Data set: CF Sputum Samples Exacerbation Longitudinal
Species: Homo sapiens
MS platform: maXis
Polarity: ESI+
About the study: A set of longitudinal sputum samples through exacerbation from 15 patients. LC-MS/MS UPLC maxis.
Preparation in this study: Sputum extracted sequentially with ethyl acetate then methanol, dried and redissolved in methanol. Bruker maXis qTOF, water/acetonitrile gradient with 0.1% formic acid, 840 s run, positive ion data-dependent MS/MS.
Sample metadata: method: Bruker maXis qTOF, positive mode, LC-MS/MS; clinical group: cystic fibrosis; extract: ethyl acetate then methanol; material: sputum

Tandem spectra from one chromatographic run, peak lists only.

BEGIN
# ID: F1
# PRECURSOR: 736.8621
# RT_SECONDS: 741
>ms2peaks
135.009 183
226.952 999
227.954 213
310.913 177
362.936 495
430.920 540
596.810 203
634.870 223
668.485 197
690.815 197
END

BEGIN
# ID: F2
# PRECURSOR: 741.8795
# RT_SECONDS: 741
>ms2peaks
158.968 477
183.093 980
200.954 412
226.953 781
265.967 999
286.975 309
333.958 439
336.930 442
404.923 423
430.916 500
END

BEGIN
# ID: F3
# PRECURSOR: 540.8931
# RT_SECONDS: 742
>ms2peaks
129.988 177
135.003 348
158.963 236
200.953 999
201.955 268
226.957 245
231.922 200
247.136 209
265.959 398
268.295 206
END

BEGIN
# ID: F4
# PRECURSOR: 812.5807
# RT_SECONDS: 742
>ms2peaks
150.129 999
158.963 108
200.952 128
226.951 233
265.965 138
270.975 115
336.929 94
404.919 97
430.918 72
810.691 93
END

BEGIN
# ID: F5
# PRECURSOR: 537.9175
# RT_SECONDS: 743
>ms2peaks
129.988 307
158.966 350
197.976 423
200.955 999
226.954 382
254.292 145
265.963 301
282.325 147
403.193 133
478.520 131
END

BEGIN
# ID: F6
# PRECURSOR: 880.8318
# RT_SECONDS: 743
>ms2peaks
226.952 999
270.981 314
362.924 452
401.937 479
499.926 321
540.889 379
608.879 662
678.902 498
746.885 486
801.803 329
END

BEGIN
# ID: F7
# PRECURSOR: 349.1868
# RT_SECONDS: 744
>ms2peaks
211.104 153
212.056 157
283.114 297
294.164 183
347.255 157
349.188 999
END

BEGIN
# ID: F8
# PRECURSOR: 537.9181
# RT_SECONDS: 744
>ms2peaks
129.988 558
130.993 215
158.965 407
200.953 999
218.922 219
226.957 528
254.286 241
255.286 219
265.965 358
535.320 256
END

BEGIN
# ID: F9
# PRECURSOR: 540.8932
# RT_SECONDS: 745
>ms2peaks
129.985 275
132.990 224
135.004 222
159.967 178
200.954 999
226.954 390
268.967 161
282.325 336
323.012 161
432.351 155
END

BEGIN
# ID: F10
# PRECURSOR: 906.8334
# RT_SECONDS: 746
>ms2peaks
158.964 255
226.954 782
362.932 937
430.920 999
431.908 228
498.908 543
499.913 179
508.946 182
566.897 543
906.824 233
END

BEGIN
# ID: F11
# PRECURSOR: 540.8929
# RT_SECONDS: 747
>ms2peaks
129.989 147
134.019 172
135.002 245
158.970 180
162.012 144
200.952 999
226.950 225
255.289 154
270.986 144
352.874 142
END

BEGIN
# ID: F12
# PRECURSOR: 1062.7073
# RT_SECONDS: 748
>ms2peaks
226.952 333
227.956 257
652.893 220
870.255 235
922.373 220
994.730 999
995.716 511
996.725 295
996.764 220
1016.729 303
END

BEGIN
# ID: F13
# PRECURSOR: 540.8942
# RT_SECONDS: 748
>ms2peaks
132.964 113
135.002 229
200.954 999
226.950 121
246.904 109
249.145 107
254.301 115
270.978 125
271.981 115
294.956 109
END

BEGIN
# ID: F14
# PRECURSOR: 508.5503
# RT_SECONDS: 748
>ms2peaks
129.990 61
175.136 52
226.952 117
270.922 55
281.913 55
284.298 97
324.832 56
328.130 56
380.425 53
508.549 999
END

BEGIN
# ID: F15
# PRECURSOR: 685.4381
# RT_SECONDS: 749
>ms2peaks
151.131 157
158.963 291
200.952 149
218.920 176
226.954 191
336.941 169
484.854 208
617.506 154
682.419 149
685.438 999
END

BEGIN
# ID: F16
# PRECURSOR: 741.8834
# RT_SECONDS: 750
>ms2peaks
183.093 683
200.953 562
226.953 999
265.966 593
333.964 428
336.930 739
362.936 532
401.936 342
404.916 761
498.897 489
END

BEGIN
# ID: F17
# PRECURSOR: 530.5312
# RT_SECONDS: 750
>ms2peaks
123.945 189
158.966 208
159.044 208
193.089 175
221.980 215
226.954 556
265.122 195
311.148 202
528.591 179
530.533 999
END

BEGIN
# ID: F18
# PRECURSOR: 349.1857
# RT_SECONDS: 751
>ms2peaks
216.040 90
249.112 164
296.109 151
345.019 90
347.240 116
349.186 999
END

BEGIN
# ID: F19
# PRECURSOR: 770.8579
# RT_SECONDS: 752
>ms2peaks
183.091 247
226.954 999
294.941 203
305.000 75
345.159 75
362.929 488
363.926 259
430.919 391
498.906 130
567.805 97
END

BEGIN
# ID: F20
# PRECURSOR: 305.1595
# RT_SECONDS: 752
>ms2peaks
91.053 376
150.130 329
212.242 335
242.028 264
247.120 294
305.160 999
END

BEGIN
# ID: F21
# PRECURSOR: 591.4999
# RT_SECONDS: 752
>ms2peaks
122.099 262
137.061 196
148.959 235
158.962 298
218.919 243
226.953 262
255.070 204
365.209 231
589.423 251
591.501 999
END

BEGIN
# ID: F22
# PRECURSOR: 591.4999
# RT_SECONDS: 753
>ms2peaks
158.968 282
165.048 235
226.949 426
276.940 274
487.847 265
509.570 248
555.843 243
589.395 265
589.438 356
591.500 999
END

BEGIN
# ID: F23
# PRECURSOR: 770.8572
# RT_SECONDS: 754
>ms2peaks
158.963 219
164.007 77
183.091 97
226.953 999
228.961 54
267.988 57
294.939 151
362.931 642
430.916 495
566.893 56
END

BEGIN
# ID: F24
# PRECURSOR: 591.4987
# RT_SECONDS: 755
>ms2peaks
158.961 491
165.092 500
223.959 412
226.951 468
300.971 444
340.876 539
428.943 412
465.317 460
589.293 476
591.498 999
END

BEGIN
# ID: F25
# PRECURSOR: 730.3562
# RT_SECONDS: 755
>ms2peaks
158.966 306
207.138 260
226.953 999
265.963 294
339.294 364
497.899 275
591.495 685
593.505 298
686.437 329
730.359 550
END

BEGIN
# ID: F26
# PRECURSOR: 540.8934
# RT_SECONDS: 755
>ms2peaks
129.986 539
135.001 183
144.081 197
150.130 172
158.968 307
181.086 170
200.955 999
248.897 192
267.031 186
336.930 244
END

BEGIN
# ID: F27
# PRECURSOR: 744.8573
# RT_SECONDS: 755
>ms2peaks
200.952 712
226.956 999
270.980 856
336.926 490
362.933 396
430.914 376
469.932 351
472.909 594
540.888 613
605.543 638
END

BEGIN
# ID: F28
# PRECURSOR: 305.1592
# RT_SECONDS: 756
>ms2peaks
91.057 245
122.099 254
128.958 268
212.243 287
213.235 190
263.120 291
265.148 231
276.165 194
288.129 180
305.158 999
END

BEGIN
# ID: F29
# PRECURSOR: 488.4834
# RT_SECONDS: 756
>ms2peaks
135.000 362
140.959 327
146.979 350
158.964 999
209.085 257
213.956 263
226.954 298
253.110 304
298.915 432
488.478 275
END

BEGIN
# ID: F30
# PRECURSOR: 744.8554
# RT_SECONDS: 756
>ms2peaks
200.952 436
226.953 678
270.979 364
336.933 601
362.933 517
404.915 999
430.915 375
472.907 471
540.901 689
605.556 651
END

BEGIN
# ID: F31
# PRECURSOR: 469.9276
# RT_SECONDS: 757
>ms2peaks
129.988 999
158.964 209
200.959 439
237.109 222
254.289 242
265.963 418
404.328 289
409.225 213
467.504 343
468.361 263
END

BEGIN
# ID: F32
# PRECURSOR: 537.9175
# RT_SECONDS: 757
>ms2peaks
129.991 889
130.988 481
158.964 394
197.973 458
200.954 999
226.951 467
255.287 280
265.962 532
282.318 422
483.531 293
END

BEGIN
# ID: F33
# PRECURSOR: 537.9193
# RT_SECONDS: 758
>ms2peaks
129.989 767
158.968 592
197.977 440
200.953 999
226.956 710
265.959 478
282.315 312
344.860 279
492.560 336
520.577 279
END

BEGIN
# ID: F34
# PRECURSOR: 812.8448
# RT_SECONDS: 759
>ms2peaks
150.128 999
158.965 156
184.077 175
226.955 578
270.979 230
336.928 248
362.930 344
401.936 142
404.918 221
469.917 169
END

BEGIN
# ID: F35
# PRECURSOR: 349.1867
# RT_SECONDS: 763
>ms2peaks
164.938 220
237.103 289
281.102 264
333.131 308
347.196 251
349.185 999
END

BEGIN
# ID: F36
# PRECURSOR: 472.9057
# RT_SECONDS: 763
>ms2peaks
129.987 915
135.003 999
197.976 534
200.957 608
202.009 264
320.870 291
435.314 291
448.295 291
470.776 344
471.273 264
END

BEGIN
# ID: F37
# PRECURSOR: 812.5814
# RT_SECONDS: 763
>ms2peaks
150.129 999
226.955 325
362.923 160
401.940 130
469.926 209
472.919 270
537.916 158
540.897 215
608.886 240
810.604 151
END

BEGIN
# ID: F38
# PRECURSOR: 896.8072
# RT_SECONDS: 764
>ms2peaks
226.954 999
294.946 387
354.884 387
422.889 380
624.860 476
646.871 455
692.847 530
694.830 489
744.845 646
760.811 523
END

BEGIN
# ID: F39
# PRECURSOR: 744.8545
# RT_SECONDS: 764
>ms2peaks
158.966 555
183.088 385
226.953 999
265.961 457
336.928 732
401.944 610
404.922 614
472.904 605
474.940 385
605.552 423
END

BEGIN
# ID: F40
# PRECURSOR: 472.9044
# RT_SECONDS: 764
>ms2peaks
127.077 280
129.988 532
135.003 999
172.113 275
200.954 719
226.948 327
269.074 275
312.878 327
336.853 339
471.330 374
END

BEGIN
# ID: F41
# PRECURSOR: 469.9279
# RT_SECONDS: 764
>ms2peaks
129.991 999
158.963 527
175.036 168
192.081 168
195.096 199
197.978 199
198.985 189
200.949 178
209.085 182
337.076 203
END

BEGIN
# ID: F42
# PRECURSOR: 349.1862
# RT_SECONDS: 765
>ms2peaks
198.032 120
205.081 67
213.014 157
228.034 174
295.147 110
347.170 184
347.244 94
349.185 999
END

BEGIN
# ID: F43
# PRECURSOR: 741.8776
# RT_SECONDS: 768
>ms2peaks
183.090 454
200.953 816
226.952 926
265.963 958
294.941 596
336.936 619
362.932 600
401.935 614
404.918 999
739.625 403
END

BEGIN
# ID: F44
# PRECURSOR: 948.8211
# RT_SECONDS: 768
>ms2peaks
158.966 413
226.954 999
336.927 577
430.910 418
472.896 538
498.896 495
540.889 533
540.927 413
605.902 413
608.878 428
END

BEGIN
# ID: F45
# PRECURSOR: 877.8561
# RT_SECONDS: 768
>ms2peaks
200.954 370
226.953 999
265.968 322
271.997 307
401.923 263
404.918 406
469.931 421
472.907 329
540.907 285
810.641 260
END

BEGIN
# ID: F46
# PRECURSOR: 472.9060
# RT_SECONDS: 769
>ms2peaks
129.988 549
135.004 999
200.952 876
203.067 260
228.982 284
263.165 312
270.980 256
350.892 322
471.156 346
471.316 270
END

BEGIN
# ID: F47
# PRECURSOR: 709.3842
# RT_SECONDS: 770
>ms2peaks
158.963 391
226.951 999
265.959 304
430.914 291
440.926 291
507.165 256
582.885 374
643.534 291
663.460 360
667.513 261
END

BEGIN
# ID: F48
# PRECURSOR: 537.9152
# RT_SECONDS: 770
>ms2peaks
129.989 370
158.966 447
197.974 376
200.954 999
254.276 193
256.267 193
269.969 222
460.307 206
463.811 196
492.549 299
END

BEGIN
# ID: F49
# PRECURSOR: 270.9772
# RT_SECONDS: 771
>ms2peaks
134.022 191
135.000 999
135.019 443
END

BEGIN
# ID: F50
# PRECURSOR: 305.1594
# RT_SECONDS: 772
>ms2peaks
91.057 293
129.993 227
182.046 262
190.122 338
212.242 262
213.239 434
305.161 999
END

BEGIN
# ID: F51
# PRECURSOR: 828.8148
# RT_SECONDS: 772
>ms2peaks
226.950 999
270.979 299
336.927 316
362.932 598
420.888 329
425.086 307
430.921 435
608.865 346
624.855 401
692.833 448
END

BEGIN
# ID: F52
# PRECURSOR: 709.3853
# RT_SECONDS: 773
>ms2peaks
158.966 831
216.933 687
226.953 999
362.935 743
367.914 559
376.210 488
383.182 543
420.905 512
663.457 623
709.385 583
END

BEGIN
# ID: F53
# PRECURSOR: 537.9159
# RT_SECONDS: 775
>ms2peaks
129.989 430
158.964 245
197.977 200
200.954 999
221.980 177
226.256 147
226.959 149
256.259 149
265.965 149
471.230 154
END

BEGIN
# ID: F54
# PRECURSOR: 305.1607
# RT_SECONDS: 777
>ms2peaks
91.053 398
126.094 482
129.990 203
136.073 377
172.107 398
212.240 412
213.249 230
276.155 286
290.177 230
305.159 999
END

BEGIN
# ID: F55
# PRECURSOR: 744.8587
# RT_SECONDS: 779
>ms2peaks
226.951 999
265.965 691
270.977 447
336.932 691
404.913 708
469.923 358
472.906 712
474.951 514
540.891 611
605.560 443
END

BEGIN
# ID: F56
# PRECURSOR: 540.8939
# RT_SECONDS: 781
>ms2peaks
90.979 121
129.990 115
132.988 139
158.965 205
174.940 123
200.954 999
201.958 220
244.913 112
362.923 108
492.550 137
END

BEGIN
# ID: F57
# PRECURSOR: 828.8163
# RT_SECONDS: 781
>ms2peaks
184.070 328
226.951 999
352.901 442
362.928 223
420.892 504
422.885 214
430.917 348
488.897 248
565.427 203
602.840 195
END

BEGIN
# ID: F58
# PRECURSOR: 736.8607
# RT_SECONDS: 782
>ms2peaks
129.984 295
135.005 460
158.965 479
200.956 612
218.922 290
226.953 999
362.930 525
395.913 290
430.907 759
733.549 309
END

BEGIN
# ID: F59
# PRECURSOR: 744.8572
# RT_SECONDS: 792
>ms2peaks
158.966 329
184.073 446
200.956 243
226.955 999
336.934 578
362.930 440
404.917 571
472.906 440
540.893 409
742.582 312
END

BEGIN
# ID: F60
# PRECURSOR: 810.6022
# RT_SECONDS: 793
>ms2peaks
158.964 481
184.073 779
200.962 396
226.952 999
625.521 446
749.522 515
750.500 402
751.536 534
808.586 918
810.605 685
END

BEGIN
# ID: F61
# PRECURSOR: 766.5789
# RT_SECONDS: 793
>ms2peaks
158.967 370
184.073 343
200.955 453
226.953 999
288.924 919
561.512 303
583.501 316
627.531 310
707.501 663
708.505 343
END

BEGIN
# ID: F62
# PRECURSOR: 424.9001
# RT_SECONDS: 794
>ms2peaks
110.099 345
158.964 468
214.919 909
220.934 999
230.916 414
232.936 494
265.907 399
316.868 361
321.041 351
365.201 356
END

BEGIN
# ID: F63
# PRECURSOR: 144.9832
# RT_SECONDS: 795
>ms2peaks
103.956 999
106.003 910
121.968 483
123.963 644
124.018 572
124.082 185
130.068 524
131.962 354
133.958 395
END

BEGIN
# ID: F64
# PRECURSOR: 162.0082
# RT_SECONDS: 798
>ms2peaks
120.078 383
122.948 544
134.095 377
134.926 861
135.102 999
138.965 431
140.958 329
150.955 353
151.949 461
158.970 622
END

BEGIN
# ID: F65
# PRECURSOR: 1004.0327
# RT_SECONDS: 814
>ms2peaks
107.969 312
414.286 221
485.314 250
722.707 227
736.144 221
748.142 363
901.190 244
902.517 301
943.999 999
944.994 488
END

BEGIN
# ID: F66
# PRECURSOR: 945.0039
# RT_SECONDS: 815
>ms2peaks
301.116 318
423.192 291
768.364 490
770.959 309
824.715 345
828.801 427
842.655 291
851.668 318
853.603 663
944.998 999
END

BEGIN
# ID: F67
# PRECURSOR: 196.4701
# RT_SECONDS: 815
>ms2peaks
103.956 175
115.940 175
134.947 167
138.956 218
140.951 185
156.964 190
161.954 167
170.968 175
174.974 999
193.133 259
END

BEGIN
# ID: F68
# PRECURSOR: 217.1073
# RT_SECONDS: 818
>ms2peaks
128.953 562
128.985 898
156.966 718
161.960 453
163.052 500
182.942 539
192.937 476
193.009 640
200.001 999
200.947 476
END

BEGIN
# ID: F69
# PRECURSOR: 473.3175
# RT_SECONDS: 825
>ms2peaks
268.127 999
340.810 631
344.886 552
348.859 622
359.877 561
367.407 552
367.880 587
387.813 605
400.787 657
414.860 561
END

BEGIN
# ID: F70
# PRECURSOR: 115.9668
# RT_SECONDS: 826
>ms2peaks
110.978 930
114.096 999
115.966 982
END

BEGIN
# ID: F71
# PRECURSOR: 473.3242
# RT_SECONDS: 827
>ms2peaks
200.065 578
217.062 333
280.878 364
286.897 390
306.915 354
308.891 323
340.002 302
389.854 338
408.320 364
473.325 999
END

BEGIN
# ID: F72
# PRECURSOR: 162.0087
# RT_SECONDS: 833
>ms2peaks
94.986 496
106.985 623
122.017 496
124.977 488
133.978 999
134.094 783
134.948 512
149.078 519
149.117 496
154.957 599
END

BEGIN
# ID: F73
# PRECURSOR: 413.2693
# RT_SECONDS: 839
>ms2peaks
231.891 329
310.931 441
313.832 308
316.848 616
317.855 325
334.862 570
352.864 387
364.867 325
370.885 999
371.881 325
END

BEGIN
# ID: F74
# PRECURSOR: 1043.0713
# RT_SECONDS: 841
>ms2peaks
122.062 359
630.729 192
837.152 300
863.950 202
876.602 207
918.135 315
944.008 999
945.000 266
961.907 172
1005.968 315
END
